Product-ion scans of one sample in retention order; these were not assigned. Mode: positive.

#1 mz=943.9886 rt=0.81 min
MZ	Relative intensity
157.1286	0.073
508.0768	0.055
528.7016	0.119
625.7367	0.043
662.6531	0.055
663.1085	0.045
677.8534	0.034
748.3354	0.063
787.9164	0.082
824.9738	0.019
884.2443	0.074
928.0729	0.017
936.8423	0.019
943.9890	1.000

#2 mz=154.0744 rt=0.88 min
MZ	Relative intensity
88.9815	0.101
96.0314	0.146
96.9175	0.065
105.0409	0.119
111.0773	0.105
112.0369	0.131
118.0914	0.143
119.0828	0.103
125.0027	0.165
125.0257	0.098
125.0515	0.087
133.0179	0.087
134.0623	0.080
135.1088	0.099
141.0502	0.085
151.0260	0.176
154.0746	1.000

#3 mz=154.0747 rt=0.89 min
MZ	Relative intensity
133.0193	0.106
136.1064	0.175
154.0752	1.000

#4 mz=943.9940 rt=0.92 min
MZ	Relative intensity
571.9544	0.071
897.9962	0.058
943.9969	1.000

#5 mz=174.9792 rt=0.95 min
MZ	Relative intensity
96.0332	0.108
105.0375	0.118
154.0745	1.000
156.9703	0.163
158.0023	0.131
165.0793	0.048
170.9658	0.056

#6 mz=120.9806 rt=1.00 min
MZ	Relative intensity
84.9609	1.000
92.9415	0.119
102.9728	0.490
103.0635	0.194

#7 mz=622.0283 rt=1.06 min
MZ	Relative intensity
223.0947	0.017
225.9301	0.060
248.9196	0.061
249.8993	0.049
269.9324	0.057
274.9318	0.124
287.9485	0.073
288.9274	0.011
289.9368	0.049
292.2329	0.036
310.9640	0.049
331.9470	0.033
353.9532	0.052
391.9726	0.021
393.9713	0.059
413.9686	0.056
424.9214	0.044
472.7726	0.107
475.9844	0.048
478.0051	0.107
479.0111	0.052
496.7970	0.034
508.9182	0.057
529.2911	0.077
540.0058	0.173
546.8985	0.085
547.5139	0.085
582.8251	0.049
622.0303	1.000

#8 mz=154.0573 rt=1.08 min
MZ	Relative intensity
87.0259	0.197
106.9932	0.195
115.9673	0.145
116.9926	0.110
125.0013	0.133
131.0026	0.131
132.0446	0.251
154.0596	1.000

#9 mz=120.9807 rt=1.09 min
MZ	Relative intensity
79.0143	0.030
84.9598	1.000
86.0199	0.248
102.9710	0.667
120.9812	0.573

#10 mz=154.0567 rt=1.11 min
MZ	Relative intensity
106.9615	0.035
107.9505	0.060
113.9660	0.094
119.0343	0.198
121.0096	0.110
123.0382	0.115
124.9985	0.053
125.0461	0.103
125.0823	0.066
131.9719	0.076
132.0437	0.289
133.9841	0.137
141.0464	0.136
144.0264	0.179
154.0580	1.000

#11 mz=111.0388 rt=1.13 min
MZ	Relative intensity
87.5052	0.251
98.5164	0.267
99.5291	1.000
108.5334	0.356

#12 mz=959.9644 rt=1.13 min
MZ	Relative intensity
675.7493	0.132
751.6864	0.069
847.1125	0.057
957.9609	0.210
958.0277	0.129
959.9721	1.000

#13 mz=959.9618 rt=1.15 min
MZ	Relative intensity
413.1508	0.116
436.3771	0.195
475.8720	0.086
509.8889	0.172
638.7491	0.106
672.3893	0.074
678.9758	0.212
700.6719	0.143
740.7427	0.140
817.0688	0.135
852.3755	0.138
910.3799	0.052
957.9871	0.463
959.9566	1.000

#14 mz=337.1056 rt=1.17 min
MZ	Relative intensity
188.0740	0.122
206.1022	0.175
227.0561	0.078
288.0111	0.040
319.2795	0.102
337.1015	1.000

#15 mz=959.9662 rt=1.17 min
MZ	Relative intensity
338.1087	0.183
542.1405	0.115
626.1703	0.072
643.2335	0.081
657.9448	0.157
730.6976	0.091
816.7665	0.064
842.6869	0.268
864.7146	0.140
902.0253	0.161
958.0010	0.085
959.9706	1.000

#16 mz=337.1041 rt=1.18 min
MZ	Relative intensity
157.9278	0.124
204.0947	0.064
205.0931	0.128
206.0876	0.070
255.9464	0.164
277.0942	0.069
277.2150	0.116
298.9220	0.114
300.8675	0.149
310.9090	0.055
313.1477	0.119
337.1064	1.000

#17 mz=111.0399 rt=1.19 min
MZ	Relative intensity
88.0242	1.000
99.9740	0.301
100.0273	0.269

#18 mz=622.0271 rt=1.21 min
MZ	Relative intensity
83.0194	0.053
212.9177	0.165
229.9226	0.058
241.9582	0.101
248.9155	0.077
289.9362	0.048
309.9540	0.048
311.9455	0.050
330.8169	0.047
351.0142	0.083
352.9369	0.060
353.9471	0.060
354.0764	0.079
373.9648	0.061
374.0136	0.059
393.9731	0.141
395.9676	0.103
413.9797	0.072
416.9766	0.060
418.7431	0.076
420.8371	0.078
438.8701	0.064
458.0287	0.048
475.9890	0.131
482.9965	0.047
518.7418	0.097
524.9345	0.043
540.0184	0.113
564.4633	0.046
577.1627	0.046
578.8154	0.043
587.0860	0.090
596.6461	0.051
604.0127	0.064
619.5901	0.050
622.0286	1.000

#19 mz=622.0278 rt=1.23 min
MZ	Relative intensity
225.9628	0.094
254.9252	0.072
261.0547	0.078
285.9617	0.028
287.9465	0.045
289.9140	0.064
289.9442	0.153
291.9319	0.017
331.9570	0.069
332.9351	0.011
340.9462	0.047
349.9713	0.066
352.9496	0.045
371.9802	0.063
375.8205	0.088
399.8491	0.045
424.9907	0.010
426.9392	0.028
434.9557	0.059
447.8627	0.065
476.9948	0.046
512.2997	0.058
532.5077	0.060
558.0104	0.118
559.8199	0.062
575.2975	0.073
576.1008	0.054
577.1673	0.049
605.8042	0.047
622.0345	1.000

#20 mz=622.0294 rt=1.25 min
MZ	Relative intensity
191.9650	0.072
248.9401	0.058
267.9458	0.070
269.9328	0.090
270.9801	0.058
271.9320	0.104
274.9394	0.046
289.9324	0.073
331.9513	0.045
332.9484	0.026
349.8070	0.061
363.0631	0.030
383.0124	0.037
393.9649	0.051
413.9760	0.181
414.3351	0.058
414.9460	0.057
415.9836	0.062
432.8537	0.040
455.9799	0.039
460.7844	0.058
463.9592	0.042
477.9757	0.075
493.0330	0.062
495.9959	0.031
499.9103	0.040
503.5215	0.046
511.1257	0.039
513.0818	0.057
522.9722	0.066
529.8881	0.013
546.9766	0.014
558.0212	0.063
566.9018	0.042
574.9555	0.012
622.0339	1.000

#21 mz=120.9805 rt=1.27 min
MZ	Relative intensity
84.9600	1.000
102.9720	0.315
120.9795	0.574

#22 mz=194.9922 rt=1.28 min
MZ	Relative intensity
159.1511	0.072
159.9720	0.380
167.0331	0.452
171.0657	0.364
173.1512	0.062
175.9659	0.333
175.9916	0.452
176.9792	1.000
179.0932	0.395

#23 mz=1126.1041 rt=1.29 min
MZ	Relative intensity
159.0911	0.089
188.0704	0.270
205.0972	1.000
205.1411	0.112
206.0990	0.170
250.9250	0.088
677.9752	0.079
678.9640	0.065
789.9837	0.057
815.5952	0.053
913.0669	0.082
922.0268	0.230
923.0416	0.192
945.2720	0.122
1056.3911	0.045
1057.4449	0.059
1097.0627	0.089

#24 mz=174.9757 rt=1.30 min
MZ	Relative intensity
125.0029	0.520
154.0385	0.283
154.0580	0.550
155.0463	0.270
156.9773	0.157
157.0845	0.187
158.0040	0.141
163.0233	0.192
174.9778	1.000

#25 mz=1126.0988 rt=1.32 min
MZ	Relative intensity
188.0722	0.266
188.1217	0.066
205.0972	1.000
205.1340	0.032
206.1032	0.122
880.3846	0.060
897.7508	0.031
922.0018	0.359
923.0345	0.041
924.0171	0.033
938.2736	0.050
944.0338	0.047
1007.5578	0.042

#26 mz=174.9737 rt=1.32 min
MZ	Relative intensity
106.9921	0.574
124.9984	0.643
141.0470	0.411
141.0874	0.085
154.0556	0.915
156.9571	0.411
156.9898	0.783
157.0526	0.798
157.9707	1.000
158.0067	0.961

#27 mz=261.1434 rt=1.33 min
MZ	Relative intensity
86.0941	0.439
132.1017	1.000
161.0132	0.320
198.1142	0.598
201.8999	0.507
216.2542	0.105
217.0667	0.356
237.0635	0.155
243.9512	0.105

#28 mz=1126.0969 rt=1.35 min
MZ	Relative intensity
146.0574	0.068
171.0597	0.109
188.0734	0.412
189.0750	0.151
205.0968	1.000
206.0989	0.068
206.1361	0.035
207.0994	0.093
287.2402	0.034
474.9537	0.056
500.1867	0.032
566.9366	0.092
706.8026	0.039
763.9226	0.046
789.9722	0.045
847.3009	0.063
902.7482	0.041
921.9007	0.046
922.0109	0.622
923.0123	0.121
932.1743	0.042
943.9852	0.034
964.6989	0.053
1105.9451	0.031

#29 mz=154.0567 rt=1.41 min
MZ	Relative intensity
100.9915	0.039
110.9767	0.052
112.9689	0.038
119.0008	0.033
132.0434	0.204
133.9815	0.089
135.9475	0.055
151.9569	0.020
154.0576	1.000

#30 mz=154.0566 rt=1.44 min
MZ	Relative intensity
95.1174	0.063
97.0053	0.041
132.0444	0.436
136.0725	0.026
141.0465	0.097
145.9394	0.052
154.0557	1.000

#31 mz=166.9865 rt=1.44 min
MZ	Relative intensity
109.0615	0.219
117.9344	0.190
158.0499	0.155
166.9865	1.000

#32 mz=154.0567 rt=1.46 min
MZ	Relative intensity
100.9960	0.045
106.9889	0.035
111.0380	0.021
115.9983	0.044
117.9352	0.029
119.0405	0.045
125.0590	0.039
132.0430	0.180
133.0461	0.045
135.0859	0.026
141.1169	0.006
141.1439	0.012
154.0560	1.000

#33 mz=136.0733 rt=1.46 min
MZ	Relative intensity
99.9457	0.143
136.0720	1.000

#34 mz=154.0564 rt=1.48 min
MZ	Relative intensity
89.9409	0.044
110.0294	0.048
125.0282	0.063
128.9852	0.038
132.0434	0.377
134.9981	0.038
141.0482	0.052
154.0563	1.000

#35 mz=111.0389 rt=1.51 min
MZ	Relative intensity
74.9746	0.253
90.5251	0.374
91.3024	0.034
98.5092	0.419
99.5319	1.000
108.5358	0.293

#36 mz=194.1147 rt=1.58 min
MZ	Relative intensity
117.0872	0.272
137.0603	0.215
159.0130	0.160
171.9545	0.160
174.9737	0.508
175.9786	0.188
176.9812	1.000
178.8841	0.041
179.0897	0.149
194.1163	0.265

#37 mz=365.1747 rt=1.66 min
MZ	Relative intensity
147.0453	0.570
200.0968	0.833
209.0716	0.500
215.1084	0.675
230.8497	0.807
233.0843	0.448
247.0775	0.702
259.9266	0.956
273.1115	0.237
293.0181	0.527
300.8827	0.360
300.9344	0.491
305.1661	0.281
317.2140	0.614
318.3245	0.097
327.0872	0.763
355.2034	1.000
363.1672	0.781

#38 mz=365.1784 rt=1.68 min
MZ	Relative intensity
137.0809	0.078
162.0127	0.078
193.0493	0.050
202.0442	0.056
251.1270	0.073
256.8772	0.104
257.8849	0.073
281.8847	0.117
293.1804	0.060
298.1475	0.076
304.0912	0.055
344.0722	0.069
363.1700	0.123
363.2721	0.112
365.1790	1.000

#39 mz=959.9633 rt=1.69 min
MZ	Relative intensity
329.3269	0.263
433.4936	0.210
447.8683	0.138
500.7795	0.174
677.9742	0.105
727.2595	0.194
749.6852	0.166
808.3541	0.215
896.6590	0.043
902.0070	0.118
943.9791	0.215
947.3210	0.240
950.5002	0.302
957.9839	0.123
959.9545	1.000

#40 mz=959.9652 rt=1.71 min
MZ	Relative intensity
489.4936	0.074
556.1207	0.021
560.8209	0.045
632.1342	0.051
684.6294	0.039
716.2523	0.034
720.0965	0.040
793.1920	0.021
806.2395	0.079
822.9365	0.080
824.1378	0.095
829.4039	0.069
844.0229	0.013
850.2979	0.067
863.1064	0.071
871.0060	0.077
877.2454	0.027
922.0229	0.040
945.8928	0.050
947.6531	0.033
949.9857	0.037
957.9453	0.030
959.9612	1.000

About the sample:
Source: Homo sapiens
Instrument: maXis
Study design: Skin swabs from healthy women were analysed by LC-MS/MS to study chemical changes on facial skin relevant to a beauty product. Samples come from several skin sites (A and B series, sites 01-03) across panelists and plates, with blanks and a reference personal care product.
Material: facial skin swab
Extract: ethanol-water 1:1
Method: C18 reverse phase, ESI positive, maXis
Clinical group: healthy
Project: Shiseido skin samples
